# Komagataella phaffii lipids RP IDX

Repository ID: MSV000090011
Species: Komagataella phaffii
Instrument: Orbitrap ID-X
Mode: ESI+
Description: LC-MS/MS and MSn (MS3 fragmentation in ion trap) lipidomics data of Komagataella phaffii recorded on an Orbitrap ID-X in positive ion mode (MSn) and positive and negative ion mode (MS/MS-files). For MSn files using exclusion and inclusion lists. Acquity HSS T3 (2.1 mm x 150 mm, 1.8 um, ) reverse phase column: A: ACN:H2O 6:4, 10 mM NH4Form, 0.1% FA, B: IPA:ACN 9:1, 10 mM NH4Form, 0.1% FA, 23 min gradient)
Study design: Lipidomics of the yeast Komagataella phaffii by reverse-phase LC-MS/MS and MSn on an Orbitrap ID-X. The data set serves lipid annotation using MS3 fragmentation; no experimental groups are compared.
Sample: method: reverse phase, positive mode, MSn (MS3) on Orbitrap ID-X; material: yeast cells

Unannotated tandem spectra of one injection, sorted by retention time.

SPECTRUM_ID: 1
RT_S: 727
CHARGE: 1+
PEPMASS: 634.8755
Ion m/z;INTENSITY
91.066;0.089
158.898;0.178
189.203;0.042
226.960;1.000
294.944;0.092
296.306;0.041
362.923;0.160
429.069;0.041
430.939;0.073

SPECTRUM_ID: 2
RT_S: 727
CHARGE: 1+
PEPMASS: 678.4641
Ion m/z;INTENSITY
89.053;0.057
183.970;0.045
262.831;0.047
270.736;0.047
430.982;0.043
549.030;0.115
549.349;0.267
569.492;0.042
605.382;0.212
661.481;1.000
661.885;0.197

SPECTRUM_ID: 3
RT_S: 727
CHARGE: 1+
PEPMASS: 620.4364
Ion m/z;INTENSITY
86.885;0.411
213.076;0.600
220.810;0.579
233.211;0.526
239.198;0.364
370.378;0.360
416.034;0.348
575.639;0.528
603.751;1.000

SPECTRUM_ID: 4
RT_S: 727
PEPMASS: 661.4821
Ion m/z;INTENSITY
149.075;0.087
202.941;0.046
437.095;0.370
437.436;0.067
493.301;1.000
494.003;0.054
549.388;0.614
549.781;0.080
605.271;0.176

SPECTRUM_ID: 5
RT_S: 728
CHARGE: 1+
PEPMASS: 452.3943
Ion m/z;INTENSITY
71.051;0.061
89.074;0.205
133.032;0.197
177.020;0.077
208.938;0.044
227.066;0.302
239.183;1.000
270.817;0.089
273.068;0.073
284.183;0.040
317.141;0.123
434.319;0.090
435.217;0.085

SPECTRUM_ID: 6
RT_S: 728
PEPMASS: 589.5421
Ion m/z;INTENSITY
78.999;0.137
81.088;1.000
83.055;0.319
91.104;0.078
99.050;0.076
107.063;0.176
108.999;0.692
119.056;0.125
123.054;0.291
133.135;0.188
134.997;0.130
149.089;0.128
177.055;0.055
508.339;0.073

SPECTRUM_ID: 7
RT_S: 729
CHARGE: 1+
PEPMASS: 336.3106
Ion m/z;INTENSITY
88.978;0.279
111.016;0.058
133.109;0.241
151.089;1.000
201.238;0.055
208.943;0.076
318.944;0.117

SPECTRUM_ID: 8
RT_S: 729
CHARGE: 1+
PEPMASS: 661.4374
Ion m/z;INTENSITY
104.938;0.251
130.945;0.094
253.762;0.187
372.748;0.175
385.252;0.218
420.237;0.215
437.187;0.141
457.149;0.211
466.694;0.210
478.046;0.146
493.311;0.280
502.047;0.260
524.986;0.125
549.340;1.000
549.729;0.233
581.020;0.254
605.437;0.667

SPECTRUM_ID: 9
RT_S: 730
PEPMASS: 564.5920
Ion m/z;INTENSITY
252.247;0.284
264.289;1.000
265.302;0.084
282.277;0.221

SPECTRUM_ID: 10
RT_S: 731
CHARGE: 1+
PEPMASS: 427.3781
Ion m/z;INTENSITY
70.946;0.099
84.924;0.212
90.948;0.051
121.141;0.055
125.145;0.055
129.039;0.505
139.062;0.086
147.133;0.391
162.034;0.045
203.069;1.000
236.990;0.073
269.223;0.275
284.254;0.087
290.855;0.045
315.680;0.130
349.058;0.113
364.245;0.050
367.163;0.169
406.806;0.098
409.270;0.100
410.390;0.048
412.232;0.071

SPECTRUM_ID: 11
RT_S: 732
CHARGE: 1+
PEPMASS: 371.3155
Ion m/z;INTENSITY
71.013;0.221
73.096;0.043
101.098;0.218
111.001;0.491
128.982;1.000
147.018;0.593
177.006;0.082
284.941;0.041
354.978;0.040

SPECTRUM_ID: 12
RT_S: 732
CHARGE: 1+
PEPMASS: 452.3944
Ion m/z;INTENSITY
89.111;0.129
130.954;0.049
133.126;0.162
145.064;0.107
195.111;0.042
207.004;0.052
227.084;0.274
239.135;1.000
240.968;0.048
256.874;0.057
261.142;0.047
273.132;0.065
279.012;0.050
316.855;0.044
331.056;0.059
408.317;0.081
435.228;0.176

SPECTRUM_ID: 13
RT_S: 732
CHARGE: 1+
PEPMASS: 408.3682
Ion m/z;INTENSITY
81.000;0.044
87.098;0.045
88.970;0.278
90.945;0.134
105.087;0.110
195.149;1.000
204.793;0.066
221.043;0.065
222.833;0.065
223.171;0.125
250.008;0.085
282.773;0.053
286.987;0.183
315.367;0.142
331.242;0.049
363.186;0.239
391.337;0.178
391.673;0.107
392.833;0.084

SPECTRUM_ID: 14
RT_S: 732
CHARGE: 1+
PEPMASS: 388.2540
Ion m/z;INTENSITY
89.107;0.439
101.014;0.114
129.037;1.000
133.152;0.160
146.956;0.557
177.095;0.139
195.045;0.051
220.954;0.072
282.981;0.155
371.183;0.425
371.866;0.156

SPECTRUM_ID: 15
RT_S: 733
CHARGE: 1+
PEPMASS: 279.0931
Ion m/z;INTENSITY
57.037;0.110
80.972;0.120
87.024;0.059
129.171;0.076
149.008;1.000
157.810;0.049
167.040;0.111
187.947;0.060
195.117;0.163
204.851;0.049
219.049;0.892
220.065;0.048
223.102;0.765
232.931;0.170
237.260;0.084
251.024;0.517
261.143;0.074

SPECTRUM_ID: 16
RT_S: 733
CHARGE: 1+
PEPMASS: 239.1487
Ion m/z;INTENSITY
59.026;0.140
69.001;0.067
89.028;1.000
105.044;0.072
118.856;0.088
133.027;0.331
146.901;0.065
169.098;0.164
171.167;0.083
176.997;0.146
178.995;0.139
195.022;0.227
203.208;0.156

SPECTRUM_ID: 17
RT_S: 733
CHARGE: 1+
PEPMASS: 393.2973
Ion m/z;INTENSITY
88.968;0.465
122.970;0.109
130.975;0.111
133.032;0.310
177.098;0.283
195.143;1.000
201.196;0.235
308.169;0.089
319.889;0.193
338.161;0.110
377.251;0.701

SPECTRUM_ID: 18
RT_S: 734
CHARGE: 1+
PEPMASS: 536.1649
Ion m/z;INTENSITY
147.104;0.040
147.111;0.050
149.045;0.040
167.055;0.060
221.085;0.048
239.094;0.078
281.051;0.921
299.062;0.378
359.029;0.122
415.036;0.343
503.107;1.000
519.138;0.611
536.164;0.445

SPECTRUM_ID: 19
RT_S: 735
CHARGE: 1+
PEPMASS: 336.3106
Ion m/z;INTENSITY
88.991;0.269
151.062;1.000
181.164;0.045
204.138;0.065
291.256;0.071
319.109;0.146

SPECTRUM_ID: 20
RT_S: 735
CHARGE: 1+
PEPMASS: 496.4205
Ion m/z;INTENSITY
89.049;0.387
103.010;0.049
133.060;0.300
171.063;0.063
177.082;0.331
195.204;0.078
205.057;0.068
283.076;1.000
297.353;0.098
374.990;0.232
435.867;0.044
479.476;0.232

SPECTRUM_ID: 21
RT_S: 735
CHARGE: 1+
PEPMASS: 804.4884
Ion m/z;INTENSITY
329.059;0.071
355.113;0.064
373.309;0.049
489.011;0.067
551.379;0.085
567.030;0.043
600.903;0.041
621.539;0.184
668.663;0.102
683.415;0.138
699.540;0.048
700.403;0.044
717.495;0.128
736.843;0.106
743.380;0.070
745.622;0.336
760.543;0.044
769.965;0.042
770.656;0.057
781.502;0.064
786.720;0.083
787.502;1.000

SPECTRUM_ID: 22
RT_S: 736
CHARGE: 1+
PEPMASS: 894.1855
Ion m/z;INTENSITY
149.059;0.313
166.924;0.124
221.097;0.323
223.056;0.092
224.744;0.072
225.137;0.274
238.998;0.121
281.298;0.077
299.105;0.164
318.875;0.133
340.752;0.082
354.975;0.361
362.843;0.110
371.110;0.345
412.116;0.077
414.869;0.130
419.355;0.085
429.070;0.247
461.058;0.212
462.207;0.114
489.179;0.095
532.834;0.072
534.936;0.371
549.054;0.072
595.034;0.457
619.623;0.078
668.355;0.097
669.098;1.000
682.874;0.223
683.199;0.205
683.848;0.084
697.060;0.393
712.104;0.302
757.079;0.372
796.779;0.111
856.581;0.072

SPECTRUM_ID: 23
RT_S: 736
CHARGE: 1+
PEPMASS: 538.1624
Ion m/z;INTENSITY
72.925;0.112
93.061;0.120
127.118;0.094
149.871;0.194
151.029;0.211
220.859;0.155
222.073;0.134
223.090;0.162
224.028;0.328
240.995;0.117
271.273;0.117
281.170;0.244
282.022;0.285
283.056;0.325
299.140;0.173
299.952;0.515
301.271;0.358
301.877;0.782
302.240;0.262
316.902;0.123
317.778;0.099
328.864;0.114
341.030;0.122
344.914;0.279
345.914;0.250
347.773;0.173
356.335;0.103
360.950;0.131
363.053;0.163
386.980;0.165
416.192;0.199
418.185;0.646
506.073;1.000
507.054;0.193
522.050;0.549
522.496;0.120

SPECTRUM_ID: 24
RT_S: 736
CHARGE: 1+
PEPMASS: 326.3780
Ion m/z;INTENSITY
99.000;0.071
168.195;0.042
172.202;0.042
175.035;0.187
183.079;1.000
184.148;0.421
187.097;0.120
203.006;0.068
215.120;0.132
229.155;0.046
232.921;0.088
234.064;0.043
251.162;0.193
264.067;0.053
265.976;0.076
267.075;0.066
267.889;0.088
280.055;0.233
281.165;0.192
284.120;0.179
290.217;0.054
291.114;0.076
294.234;0.111
308.222;0.143
308.741;0.090
309.168;0.994
309.854;0.117
318.118;0.042
319.075;0.116
322.253;0.056

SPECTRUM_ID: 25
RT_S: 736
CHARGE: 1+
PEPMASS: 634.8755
Ion m/z;INTENSITY
90.984;0.053
158.997;0.181
226.966;1.000
294.919;0.091
363.002;0.300
430.776;0.132

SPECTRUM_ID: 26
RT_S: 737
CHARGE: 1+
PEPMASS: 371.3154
Ion m/z;INTENSITY
71.078;0.055
83.107;0.048
101.059;0.163
111.014;0.609
129.040;1.000
133.037;0.087
147.073;0.382
218.852;0.056
242.957;0.055
299.037;0.053
355.276;0.085

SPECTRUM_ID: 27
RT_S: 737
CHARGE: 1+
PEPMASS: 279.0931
Ion m/z;INTENSITY
70.954;0.041
79.974;0.070
120.843;0.080
144.935;0.073
149.056;0.671
166.876;0.061
194.946;0.093
195.919;0.063
201.030;0.340
219.048;0.257
223.081;1.000
233.102;0.336
236.974;0.151
251.110;0.617

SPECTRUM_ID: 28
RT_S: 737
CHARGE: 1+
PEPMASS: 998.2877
Ion m/z;INTENSITY
148.987;0.112
223.067;0.114
268.893;0.069
281.052;0.122
282.760;0.045
284.956;0.251
299.078;0.208
340.920;0.116
355.072;1.000
355.717;0.052
359.062;0.197
371.008;0.243
371.415;0.073
428.862;0.046
429.182;0.213
528.123;0.040
809.658;0.043

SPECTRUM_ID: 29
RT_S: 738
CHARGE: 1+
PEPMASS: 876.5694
Ion m/z;INTENSITY
105.076;0.162
133.091;0.088
146.825;0.153
147.189;0.058
198.784;0.085
410.842;0.054
417.069;0.069
466.730;0.090
544.815;0.147
603.719;0.058
625.615;0.249
658.148;0.045
694.424;0.052
749.594;0.311
750.797;0.044
808.664;1.000
809.211;0.073
876.582;0.095

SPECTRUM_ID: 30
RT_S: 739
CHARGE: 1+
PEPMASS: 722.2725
Ion m/z;INTENSITY
96.054;0.052
221.061;0.050
355.012;1.000
401.146;0.044
429.927;0.074
606.414;0.045

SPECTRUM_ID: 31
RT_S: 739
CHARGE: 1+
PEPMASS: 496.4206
Ion m/z;INTENSITY
72.931;0.050
89.079;0.261
133.088;0.233
150.950;0.053
165.070;0.072
197.066;0.049
219.089;0.048
269.808;0.086
271.025;0.211
273.123;0.085
283.138;1.000
375.154;0.084
429.020;0.052
455.027;0.046
479.358;0.114

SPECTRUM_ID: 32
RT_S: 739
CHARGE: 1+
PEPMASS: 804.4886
Ion m/z;INTENSITY
329.708;0.063
355.942;0.046
447.242;0.040
464.537;0.061
579.438;0.040
585.151;0.071
600.740;0.053
621.674;0.050
662.734;0.076
668.778;0.214
683.442;0.136
711.842;0.076
736.808;0.203
744.538;0.049
745.457;0.266
746.702;0.069
787.065;0.054
787.515;1.000

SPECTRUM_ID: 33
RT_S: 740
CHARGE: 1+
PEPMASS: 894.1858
Ion m/z;INTENSITY
148.977;0.648
167.049;0.293
221.073;0.893
223.154;0.247
225.042;0.283
239.106;0.383
281.174;0.474
284.962;0.219
298.957;0.325
299.358;0.109
340.944;0.134
355.030;0.344
355.925;0.105
371.033;0.159
400.969;0.372
415.015;0.315
429.192;0.097
461.076;0.615
475.026;0.553
488.909;0.115
535.049;0.446
549.101;0.277
563.094;0.406
594.881;0.852
595.836;0.125
608.990;0.333
609.413;0.142
609.984;0.100
612.800;0.146
636.932;0.100
668.993;1.000
683.162;0.613
756.988;0.136
757.296;0.118
771.143;0.538
878.413;0.095

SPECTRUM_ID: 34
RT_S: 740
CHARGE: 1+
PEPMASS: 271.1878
Ion m/z;INTENSITY
58.896;0.728
80.956;0.556
82.917;0.436
118.872;0.659
168.907;0.592
175.105;0.614
209.852;0.672
235.288;1.000
242.242;0.717
254.105;0.692

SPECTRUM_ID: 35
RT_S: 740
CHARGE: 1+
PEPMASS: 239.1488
Ion m/z;INTENSITY
89.051;1.000
99.033;0.152
114.071;0.056
123.007;0.075
132.984;0.298
134.080;0.088
151.145;0.145
157.049;0.091
162.930;0.056
195.000;0.174
221.162;0.222

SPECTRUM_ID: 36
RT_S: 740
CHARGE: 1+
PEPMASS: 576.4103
Ion m/z;INTENSITY
87.016;0.293
122.856;0.141
133.023;0.693
149.019;0.316
177.137;1.000
208.881;0.301
228.898;0.255
233.134;0.825
270.231;0.331
277.171;0.631
304.911;0.494
367.296;0.198
372.048;0.201
391.244;0.358
440.928;0.202
447.536;0.313
458.243;0.260
480.067;0.381
559.060;0.462
559.479;0.732
559.867;0.400

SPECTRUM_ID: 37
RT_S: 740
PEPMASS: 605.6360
Ion m/z;INTENSITY
79.048;0.093
81.014;0.542
83.042;0.318
85.116;0.313
93.126;0.090
95.094;1.000
97.110;0.354
111.151;0.252
112.971;0.051
121.122;0.121
124.998;0.041
135.041;0.091
136.162;0.043
137.077;0.094
204.937;0.055
267.208;0.088

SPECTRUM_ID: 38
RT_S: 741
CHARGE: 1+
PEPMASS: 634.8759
Ion m/z;INTENSITY
91.029;0.090
158.931;0.228
226.958;1.000
294.764;0.076
295.306;0.043
362.972;0.387
430.927;0.155

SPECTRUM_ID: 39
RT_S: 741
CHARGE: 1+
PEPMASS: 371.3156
Ion m/z;INTENSITY
71.070;0.122
100.979;0.333
110.996;0.427
120.942;0.046
129.062;1.000
147.040;0.679
268.250;0.181
285.061;0.071

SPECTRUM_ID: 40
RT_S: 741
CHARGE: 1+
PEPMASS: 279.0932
Ion m/z;INTENSITY
134.953;0.040
148.990;1.000
159.883;0.047
167.061;0.223
176.913;0.050
194.863;0.329
219.096;0.351
223.155;0.740
232.999;0.105
251.025;0.408
